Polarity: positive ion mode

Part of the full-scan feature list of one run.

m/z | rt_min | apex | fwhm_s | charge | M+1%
230.893 | 0.06 | 4.2e3 | 2 | - | -
291.968 | 0.08 | 3.9e3 | 5 | - | -
241.999 | 0.08 | 3.0e3 | 6 | - | -
177.950 | 0.11 | 3.6e3 | 10 | - | -
271.916 | 0.12 | 4.5e3 | 4 | - | -
275.987 | 0.12 | 3.8e3 | 10 | - | -
237.074 | 0.12 | 3.4e3 | 3 | - | -
169.045 | 0.12 | 4.2e3 | 3 | - | -
216.086 | 0.12 | 3.2e3 | 6 | - | -
344.878 | 0.13 | 3.1e3 | 14 | - | -
239.969 | 0.15 | 4.6e3 | 7 | - | -
255.000 | 0.15 | 4.6e3 | 14 | - | -
258.979 | 0.15 | 2.8e3 | 4 | - | -
263.928 | 0.15 | 2.7e3 | 3 | - | -
258.982 | 0.15 | 3.0e3 | 7 | - | -
291.968 | 0.16 | 4.2e3 | 5 | - | -
282.907 | 0.18 | 3.1e3 | 1 | - | -
307.907 | 0.22 | 2.5e3 | 4 | - | -
218.154 | 0.22 | 1.3e4 | 7 | 1 | 14
255.003 | 0.22 | 4.6e3 | 4 | - | -
282.910 | 0.23 | 3.3e3 | 4 | - | -
216.089 | 0.23 | 3.0e3 | 6 | - | -
220.169 | 0.24 | 3.5e3 | 3 | - | -
177.950 | 0.24 | 3.2e3 | 5 | - | -
218.977 | 0.25 | 2.5e3 | 14 | - | -
263.932 | 0.25 | 3.0e3 | 7 | - | -
141.000 | 0.26 | 7.5e3 | 11 | - | -
271.916 | 0.26 | 5.4e3 | 3 | - | -
98.961 | 0.26 | 4.7e3 | 2 | - | -
295.123 | 0.27 | 7.3e3 | 2 | - | -
297.120 | 0.27 | 4.6e3 | 2 | - | -
230.889 | 0.27 | 4.1e3 | 6 | - | -
305.149 | 0.27 | 3.1e3 | 2 | - | -
216.089 | 0.27 | 3.0e3 | 3 | - | -
259.143 | 0.27 | 2.9e3 | 2 | - | -
230.893 | 0.28 | 4.4e3 | 3 | - | -
129.138 | 0.29 | 7.0e3 | 2 | 1 | 9
112.111 | 0.29 | 5.3e3 | 2 | - | -
274.968 | 0.29 | 6.8e3 | 5 | - | -
146.165 | 0.29 | 5.1e3 | 2 | - | -
186.037 | 0.30 | 5.2e3 | 2 | - | -
168.566 | 0.30 | 3.0e3 | 2 | - | -
318.029 | 0.30 | 2.5e3 | 1 | - | -
177.571 | 0.30 | 2.4e3 | 2 | - | -
112.087 | 0.31 | 1.3e4 | 1 | - | -
146.030 | 0.31 | 1.3e4 | 2 | - | -
151.036 | 0.31 | 1.2e4 | 2 | 1 | 14
239.969 | 0.31 | 1.1e4 | 3 | - | -
223.990 | 0.31 | 1.0e4 | 1 | - | -
82.014 | 0.31 | 8.7e3 | 2 | - | -
262.010 | 0.31 | 6.1e3 | 2 | - | -
100.548 | 0.31 | 5.7e3 | 2 | - | -
216.953 | 0.31 | 3.9e3 | 3 | - | -
341.103 | 0.31 | 3.8e3 | 2 | - | -
323.094 | 0.31 | 3.7e3 | 2 | - | -
199.613 | 0.31 | 3.3e3 | 2 | - | -
285.089 | 0.31 | 3.0e3 | 1 | - | -
342.102 | 0.31 | 3.0e3 | 2 | - | -
178.121 | 0.31 | 2.8e3 | 2 | - | -
292.977 | 0.31 | 2.6e3 | 2 | - | -
171.046 | 0.31 | 2.5e3 | 2 | - | -
325.164 | 0.31 | 8.6e3 | 1 | - | -
299.045 | 0.31 | 5.0e3 | 1 | - | -
295.813 | 0.31 | 3.2e3 | 2 | 3 | 55
405.210 | 0.31 | 3.1e3 | 1 | - | -
234.147 | 0.31 | 2.9e3 | 1 | - | -
84.080 | 0.32 | 6.2e3 | 1 | - | -
440.872 | 0.32 | 1.4e4 | 2 | - | -
404.996 | 0.32 | 9.1e3 | 1 | - | -
424.898 | 0.32 | 9.0e3 | 1 | - | -
644.840 | 0.32 | 7.0e3 | 1 | - | -
372.886 | 0.32 | 5.1e3 | 1 | - | -
540.976 | 0.32 | 4.4e3 | 1 | - | -
306.896 | 0.32 | 4.3e3 | 1 | - | -
356.908 | 0.32 | 4.2e3 | 2 | - | -
628.864 | 0.32 | 3.6e3 | 1 | - | -
220.166 | 0.32 | 2.7e3 | 3 | - | -
336.845 | 0.33 | 1.5e4 | 2 | - | -
562.969 | 0.33 | 1.4e4 | 1 | - | -
650.857 | 0.33 | 1.3e4 | 1 | - | -
718.846 | 0.33 | 1.2e4 | 2 | - | -
456.849 | 0.33 | 1.1e4 | 1 | - | -
524.838 | 0.33 | 8.1e3 | 2 | - | -
508.862 | 0.33 | 7.7e3 | 2 | - | -
592.824 | 0.33 | 7.3e3 | 1 | - | -
660.812 | 0.33 | 7.1e3 | 1 | - | -
576.851 | 0.33 | 6.4e3 | 1 | - | -
472.823 | 0.33 | 6.1e3 | 2 | - | -
728.802 | 0.33 | 6.0e3 | 1 | - | -
200.042 | 0.33 | 5.6e3 | 3 | - | -
540.814 | 0.33 | 5.4e3 | 1 | - | -
510.952 | 0.33 | 5.3e3 | 1 | - | -
676.790 | 0.33 | 5.2e3 | 2 | - | -
566.895 | 0.33 | 4.8e3 | 1 | - | -
712.824 | 0.33 | 4.6e3 | 1 | - | -
744.778 | 0.33 | 4.2e3 | 2 | - | -
90.977 | 0.33 | 3.7e3 | 2 | - | -
495.829 | 0.33 | 3.6e3 | 2 | - | -
796.789 | 0.33 | 3.5e3 | 1 | - | -
361.003 | 0.33 | 2.9e3 | 3 | - | -
714.916 | 0.33 | 2.7e3 | 1 | - | -
692.760 | 0.33 | 2.7e3 | 1 | - | -
351.993 | 0.33 | 2.5e3 | 1 | - | -
252.884 | 0.33 | 2.5e3 | 2 | - | -
412.850 | 0.33 | 1.4e4 | 1 | - | -
124.922 | 0.33 | 1.4e4 | 1 | - | -
430.918 | 0.33 | 1.4e4 | 2 | - | -
646.766 | 0.33 | 1.3e4 | 1 | - | -
970.731 | 0.33 | 1.3e4 | 1 | - | -
216.017 | 0.33 | 1.1e4 | 2 | - | -
986.705 | 0.33 | 1.1e4 | 1 | - | -
548.829 | 0.33 | 1.1e4 | 1 | - | -
870.795 | 0.33 | 1.0e4 | 1 | - | -
954.757 | 0.33 | 9.9e3 | 1 | - | -
616.817 | 0.33 | 9.8e3 | 1 | - | -
578.779 | 0.33 | 9.4e3 | 1 | - | -
192.911 | 0.33 | 9.3e3 | 1 | - | -
632.792 | 0.33 | 9.0e3 | 1 | - | -
310.915 | 0.33 | 8.9e3 | 1 | - | -
564.801 | 0.33 | 8.7e3 | 1 | - | -
358.836 | 0.33 | 8.1e3 | 1 | - | -
836.756 | 0.33 | 7.3e3 | 1 | - | -
752.796 | 0.33 | 7.3e3 | 1 | - | -
387.009 | 0.33 | 6.8e3 | 1 | - | -
371.035 | 0.33 | 6.5e3 | 1 | - | -
798.720 | 0.33 | 6.2e3 | 1 | - | -
231.991 | 0.33 | 6.1e3 | 1 | - | -
852.736 | 0.33 | 5.9e3 | 1 | - | -
344.863 | 0.33 | 5.4e3 | 1 | - | -
820.781 | 0.33 | 5.3e3 | 1 | - | -
512.788 | 0.33 | 5.2e3 | 1 | - | -
648.764 | 0.33 | 5.0e3 | 1 | - | -
292.849 | 0.33 | 4.6e3 | 1 | - | -
736.820 | 0.33 | 4.3e3 | 1 | - | -
668.831 | 0.33 | 4.2e3 | 1 | - | -
988.705 | 0.33 | 4.1e3 | 1 | - | -
608.801 | 0.33 | 4.0e3 | 2 | - | -
380.904 | 0.33 | 3.1e3 | 1 | - | -
574.999 | 0.33 | 2.7e3 | 1 | - | -
213.076 | 0.34 | 4.8e3 | 2 | - | -
197.102 | 0.34 | 4.2e3 | 2 | - | -
179.091 | 0.34 | 3.0e3 | 2 | - | -
239.921 | 0.34 | 1.5e4 | 1 | - | -
165.987 | 0.34 | 4.8e3 | 1 | - | -
491.890 | 0.34 | 2.6e3 | 1 | - | -
201.935 | 0.35 | 1.1e4 | 1 | - | -
212.853 | 0.35 | 6.8e3 | 2 | - | -
245.955 | 0.35 | 6.1e3 | 1 | - | -
203.932 | 0.35 | 2.9e3 | 1 | - | -
398.035 | 0.35 | 2.5e3 | 1 | - | -
151.048 | 0.35 | 1.4e4 | 1 | - | -
280.095 | 0.35 | 9.9e3 | 1 | - | -
156.077 | 0.35 | 9.4e3 | 1 | - | -
164.930 | 0.35 | 9.1e3 | 2 | - | -
380.705 | 0.35 | 8.5e3 | 2 | - | -
304.162 | 0.35 | 7.9e3 | 2 | - | -
185.959 | 0.35 | 7.9e3 | 2 | - | -
229.982 | 0.35 | 6.5e3 | 1 | - | -
110.071 | 0.35 | 6.3e3 | 2 | - | -
445.090 | 0.35 | 4.8e3 | 2 | - | -
130.526 | 0.35 | 4.1e3 | 1 | - | -
326.976 | 0.35 | 3.6e3 | 1 | - | -
162.954 | 0.35 | 3.6e3 | 1 | - | -
139.532 | 0.35 | 3.6e3 | 2 | - | -
419.233 | 0.35 | 3.5e3 | 2 | - | -
341.989 | 0.35 | 3.5e3 | 2 | - | -
564.278 | 0.35 | 2.8e3 | 1 | - | -
468.927 | 0.35 | 2.5e3 | 2 | - | -
170.093 | 0.35 | 2.5e3 | 3 | - | -
345.186 | 0.35 | 2.5e3 | 2 | - | -
147.078 | 0.36 | 1.3e4 | 1 | - | -
290.967 | 0.36 | 1.2e4 | 2 | - | -
192.025 | 0.36 | 1.2e4 | 3 | - | -
152.032 | 0.36 | 1.1e4 | 2 | - | -
381.084 | 0.36 | 8.8e3 | 1 | - | -
268.982 | 0.36 | 6.9e3 | 3 | - | -
366.074 | 0.36 | 6.8e3 | 2 | - | -
346.043 | 0.36 | 6.2e3 | 1 | - | -
349.942 | 0.36 | 6.1e3 | 1 | - | -
760.405 | 0.36 | 5.4e3 | 1 | - | -
241.032 | 0.36 | 5.3e3 | 2 | - | -
283.020 | 0.36 | 5.1e3 | 2 | - | -
290.150 | 0.36 | 5.1e3 | 1 | - | -
418.236 | 0.36 | 4.7e3 | 1 | - | -
365.916 | 0.36 | 4.4e3 | 1 | - | -
410.925 | 0.36 | 4.3e3 | 2 | - | -
321.932 | 0.36 | 3.9e3 | 2 | - | -
306.938 | 0.36 | 3.8e3 | 2 | - | -
362.013 | 0.36 | 3.8e3 | 2 | - | -
335.013 | 0.36 | 3.6e3 | 2 | - | -
398.844 | 0.36 | 3.6e3 | 2 | - | -
497.062 | 0.36 | 3.1e3 | 2 | - | -
344.034 | 0.36 | 3.1e3 | 4 | - | -
350.988 | 0.36 | 3.0e3 | 2 | - | -
361.188 | 0.36 | 3.0e3 | 1 | - | -
142.949 | 0.36 | 2.9e3 | 2 | - | -
124.999 | 0.36 | 2.8e3 | 1 | - | -
485.876 | 0.36 | 2.5e3 | 2 | - | -
391.696 | 0.36 | 2.5e3 | 2 | - | -
300.861 | 0.36 | 2.5e3 | 2 | - | -
469.901 | 0.36 | 2.4e3 | 2 | - | -
518.275 | 0.36 | 1.3e4 | 2 | 1 | 18
365.107 | 0.36 | 1.3e4 | 2 | - | -
313.032 | 0.36 | 7.2e3 | 2 | - | -
195.003 | 0.36 | 5.8e3 | 3 | - | -
102.055 | 0.36 | 4.4e3 | 2 | - | -
324.060 | 0.36 | 4.3e3 | 3 | - | -
485.299 | 0.36 | 4.0e3 | 2 | 1 | 30
433.217 | 0.36 | 3.5e3 | 3 | - | -
159.077 | 0.36 | 3.0e3 | 1 | - | -
414.815 | 0.36 | 2.9e3 | 2 | - | -
329.006 | 0.36 | 2.9e3 | 2 | - | -
464.054 | 0.36 | 2.7e3 | 2 | - | -
436.960 | 0.36 | 2.6e3 | 3 | - | -
268.985 | 0.37 | 7.3e3 | 3 | - | -
414.974 | 0.37 | 3.5e3 | 5 | - | -
154.059 | 0.37 | 8.3e3 | 2 | - | -
283.985 | 0.37 | 3.2e3 | 3 | - | -
409.954 | 0.37 | 3.1e3 | 2 | - | -
129.066 | 0.37 | 3.0e3 | 2 | - | -
425.922 | 0.37 | 2.9e3 | 2 | - | -
298.055 | 0.38 | 1.2e4 | 2 | - | -
471.063 | 0.38 | 1.0e4 | 2 | 1 | 15
276.123 | 0.38 | 6.8e3 | 2 | - | -
132.906 | 0.38 | 6.6e3 | 1 | - | -
509.019 | 0.38 | 4.7e3 | 2 | - | -
198.021 | 0.38 | 4.6e3 | 2 | - | -
451.077 | 0.38 | 4.5e3 | 2 | - | -
503.007 | 0.38 | 4.2e3 | 1 | - | -
369.252 | 0.38 | 4.1e3 | 2 | - | -
405.089 | 0.38 | 3.8e3 | 1 | - | -
115.050 | 0.38 | 3.5e3 | 2 | - | -
268.003 | 0.38 | 3.4e3 | 2 | - | -
524.994 | 0.38 | 3.0e3 | 2 | - | -
421.060 | 0.38 | 2.8e3 | 2 | - | -
493.045 | 0.38 | 2.5e3 | 2 | - | -
116.071 | 0.38 | 1.1e4 | 2 | - | -
705.192 | 0.38 | 1.1e4 | 2 | 1 | 23
308.094 | 0.38 | 5.0e3 | 3 | - | -
563.021 | 0.38 | 3.1e3 | 2 | - | -
385.172 | 0.39 | 5.6e3 | 2 | - | -
345.217 | 0.39 | 4.1e3 | 2 | - | -
401.145 | 0.39 | 3.7e3 | 2 | - | -
259.094 | 0.39 | 3.4e3 | 2 | - | -
188.129 | 0.40 | 1.4e4 | 1 | 1 | 14
374.206 | 0.40 | 7.2e3 | 2 | - | -
299.087 | 0.40 | 5.7e3 | 2 | - | -
461.275 | 0.40 | 5.6e3 | 2 | - | -
443.193 | 0.40 | 5.1e3 | 2 | 1 | 19
263.088 | 0.40 | 4.7e3 | 1 | - | -
550.273 | 0.40 | 4.4e3 | 2 | 1 | 27
174.041 | 0.40 | 3.9e3 | 2 | - | -
315.061 | 0.40 | 3.7e3 | 2 | - | -
123.055 | 0.40 | 3.5e3 | 2 | - | -
390.239 | 0.40 | 3.5e3 | 2 | - | -
517.270 | 0.40 | 3.4e3 | 1 | - | -
135.031 | 0.40 | 3.3e3 | 1 | - | -
320.112 | 0.40 | 3.0e3 | 2 | - | -
112.051 | 0.40 | 3.0e3 | 2 | - | -
338.186 | 0.40 | 2.9e3 | 2 | - | -
228.978 | 0.40 | 2.9e3 | 3 | - | -
361.187 | 0.40 | 2.8e3 | 2 | - | -
484.120 | 0.40 | 2.6e3 | 1 | - | -
360.227 | 0.40 | 2.6e3 | 2 | - | -
278.105 | 0.40 | 2.6e3 | 2 | - | -
542.075 | 0.40 | 2.4e3 | 2 | - | -
247.041 | 0.40 | 5.8e3 | 3 | - | -
192.160 | 0.40 | 4.7e3 | 2 | - | -
172.133 | 0.40 | 4.7e3 | 2 | - | -
275.936 | 0.40 | 4.0e3 | 3 | - | -
192.031 | 0.41 | 5.0e3 | 2 | - | -
223.965 | 0.41 | 4.4e3 | 8 | - | -
207.986 | 0.41 | 3.6e3 | 4 | - | -
405.210 | 0.41 | 2.6e3 | 2 | - | -
316.997 | 0.41 | 1.1e4 | 7 | - | -
161.981 | 0.41 | 5.1e3 | 6 | 1 | 16
179.991 | 0.41 | 3.5e3 | 9 | - | -
193.931 | 0.42 | 6.8e3 | 6 | - | -
131.930 | 0.42 | 3.4e3 | 6 | - | -
204.998 | 0.42 | 2.9e3 | 6 | - | -
283.034 | 0.42 | 3.0e3 | 8 | - | -
130.527 | 0.43 | 6.3e3 | 6 | - | -
172.957 | 0.43 | 4.8e3 | 7 | - | -
233.915 | 0.43 | 2.5e3 | 8 | - | -
218.154 | 0.43 | 5.6e3 | 2 | - | -
249.046 | 0.43 | 4.6e3 | 12 | - | -
139.532 | 0.44 | 7.5e3 | 8 | - | -
229.152 | 0.45 | 3.1e3 | 4 | - | -
266.892 | 0.45 | 3.1e3 | 8 | - | -
233.918 | 0.46 | 2.4e3 | 3 | - | -
218.154 | 0.47 | 4.7e3 | 3 | 1 | 17
236.999 | 0.47 | 3.6e3 | 3 | - | -
261.911 | 0.48 | 2.4e3 | 8 | - | -
307.914 | 0.48 | 2.8e3 | 7 | - | -
324.061 | 0.49 | 3.2e3 | 8 | - | -
236.995 | 0.49 | 4.0e3 | 3 | - | -
255.006 | 0.50 | 4.7e3 | 4 | - | -
263.932 | 0.50 | 3.1e3 | 2 | - | -
255.003 | 0.51 | 5.0e3 | 14 | - | -
255.945 | 0.51 | 4.6e3 | 6 | - | -
257.979 | 0.51 | 4.2e3 | 4 | - | -
145.000 | 0.51 | 3.8e3 | 3 | - | -
290.948 | 0.51 | 3.0e3 | 3 | - | -
156.042 | 0.51 | 3.0e3 | 10 | - | -
325.926 | 0.51 | 2.9e3 | 5 | - | -
214.918 | 0.51 | 1.3e4 | 6 | - | -
123.041 | 0.51 | 5.9e3 | 7 | - | -
220.026 | 0.51 | 4.6e3 | 3 | - | -
146.028 | 0.52 | 6.8e3 | 4 | - | -
190.012 | 0.52 | 6.4e3 | 3 | - | -
192.033 | 0.52 | 4.8e3 | 2 | - | -
108.537 | 0.52 | 3.1e3 | 7 | - | -
182.985 | 0.52 | 2.9e3 | 7 | - | -
165.048 | 0.52 | 2.7e3 | 11 | - | -
135.029 | 0.52 | 2.4e3 | 2 | - | -
77.038 | 0.52 | 1.0e4 | 1 | - | -
88.023 | 0.52 | 8.9e3 | 1 | - | -
280.096 | 0.52 | 7.2e3 | 2 | - | -
184.072 | 0.52 | 6.5e3 | 5 | - | -
151.037 | 0.52 | 6.4e3 | 8 | - | -
258.130 | 0.53 | 3.6e3 | 2 | - | -
202.039 | 0.53 | 3.5e3 | 2 | - | -
173.001 | 0.53 | 2.7e3 | 2 | - | -
200.998 | 0.53 | 2.7e3 | 4 | - | -
357.081 | 0.53 | 2.5e3 | 5 | - | -
427.095 | 0.53 | 2.5e3 | 4 | - | -
186.113 | 0.54 | 1.1e4 | 2 | - | -
362.010 | 0.54 | 4.8e3 | 4 | - | -
192.159 | 0.54 | 4.6e3 | 2 | - | -
477.267 | 0.54 | 3.4e3 | 2 | - | -
196.974 | 0.54 | 2.7e3 | 5 | - | -
112.050 | 0.54 | 2.6e3 | 1 | - | -
390.233 | 0.54 | 2.6e3 | 2 | - | -
361.184 | 0.54 | 2.5e3 | 1 | - | -
226.961 | 0.55 | 1.1e4 | 3 | - | -
279.092 | 0.55 | 5.5e3 | 3 | - | -
414.980 | 0.55 | 3.6e3 | 3 | - | -
339.010 | 0.55 | 2.8e3 | 2 | - | -
332.997 | 0.55 | 2.5e3 | 5 | - | -
241.000 | 0.55 | 1.2e4 | 2 | - | -
278.054 | 0.55 | 1.1e4 | 2 | - | -
234.028 | 0.55 | 1.1e4 | 3 | - | -
247.060 | 0.55 | 1.1e4 | 2 | - | -
201.006 | 0.55 | 9.6e3 | 2 | - | -
309.050 | 0.55 | 8.7e3 | 2 | 1 | 9
110.975 | 0.55 | 8.6e3 | 2 | - | -
136.025 | 0.55 | 7.9e3 | 2 | - | -
393.001 | 0.55 | 7.7e3 | 3 | 1 | 12
167.511 | 0.55 | 7.2e3 | 3 | - | -
374.203 | 0.55 | 6.7e3 | 2 | 1 | 26
365.006 | 0.55 | 5.1e3 | 2 | - | -
297.015 | 0.55 | 5.0e3 | 2 | - | -
459.009 | 0.55 | 4.7e3 | 2 | - | -
154.035 | 0.55 | 4.3e3 | 2 | - | -
320.981 | 0.55 | 4.3e3 | 3 | - | -
119.018 | 0.55 | 4.1e3 | 1 | - | -
229.049 | 0.55 | 3.7e3 | 2 | - | -
316.991 | 0.55 | 3.5e3 | 3 | - | -
183.008 | 0.55 | 3.5e3 | 2 | - | -
173.010 | 0.55 | 3.4e3 | 1 | - | -
353.013 | 0.55 | 3.3e3 | 2 | - | -
408.972 | 0.55 | 3.3e3 | 2 | - | -
191.983 | 0.55 | 3.1e3 | 3 | - | -
230.004 | 0.55 | 3.1e3 | 1 | - | -
424.990 | 0.55 | 2.8e3 | 2 | - | -
466.941 | 0.55 | 2.7e3 | 3 | - | -
244.971 | 0.55 | 2.7e3 | 2 | - | -
248.939 | 0.55 | 2.5e3 | 3 | - | -
395.033 | 0.55 | 2.5e3 | 2 | - | -
193.932 | 0.55 | 2.4e3 | 6 | - | -
203.521 | 0.55 | 2.4e3 | 3 | - | -
154.990 | 0.56 | 8.5e3 | 152 | - | -
144.102 | 0.56 | 7.3e3 | 3 | - | -
158.506 | 0.56 | 7.0e3 | 3 | - | -
377.025 | 0.56 | 4.5e3 | 2 | - | -
354.938 | 0.56 | 3.2e3 | 3 | - | -
482.917 | 0.56 | 2.8e3 | 3 | - | -
180.035 | 0.56 | 2.5e3 | 2 | - | -
302.970 | 0.56 | 1.3e4 | 3 | - | -
134.118 | 0.57 | 1.2e4 | 6 | - | -
148.043 | 0.57 | 4.0e3 | 2 | - | -
258.946 | 0.59 | 7.2e3 | 5 | - | -
324.047 | 0.59 | 5.4e3 | 3 | - | -
664.117 | 0.59 | 3.7e3 | 3 | 1 | 30
317.983 | 0.59 | 3.5e3 | 9 | - | -
433.203 | 0.59 | 2.5e3 | 3 | - | -
408.999 | 0.59 | 4.1e3 | 2 | - | -
394.982 | 0.59 | 3.2e3 | 3 | - | -
193.003 | 0.60 | 1.3e4 | 4 | - | -
205.021 | 0.60 | 1.3e4 | 2 | - | -
272.967 | 0.60 | 9.5e3 | 3 | - | -
357.036 | 0.60 | 8.3e3 | 2 | - | -
117.520 | 0.60 | 7.1e3 | 3 | - | -
374.027 | 0.60 | 6.5e3 | 2 | - | -
236.973 | 0.60 | 6.2e3 | 2 | - | -
239.009 | 0.60 | 6.0e3 | 3 | - | -
443.189 | 0.60 | 5.4e3 | 3 | 1 | 23
311.031 | 0.60 | 3.8e3 | 2 | - | -
126.525 | 0.60 | 3.5e3 | 3 | - | -
120.019 | 0.60 | 2.8e3 | 3 | - | -
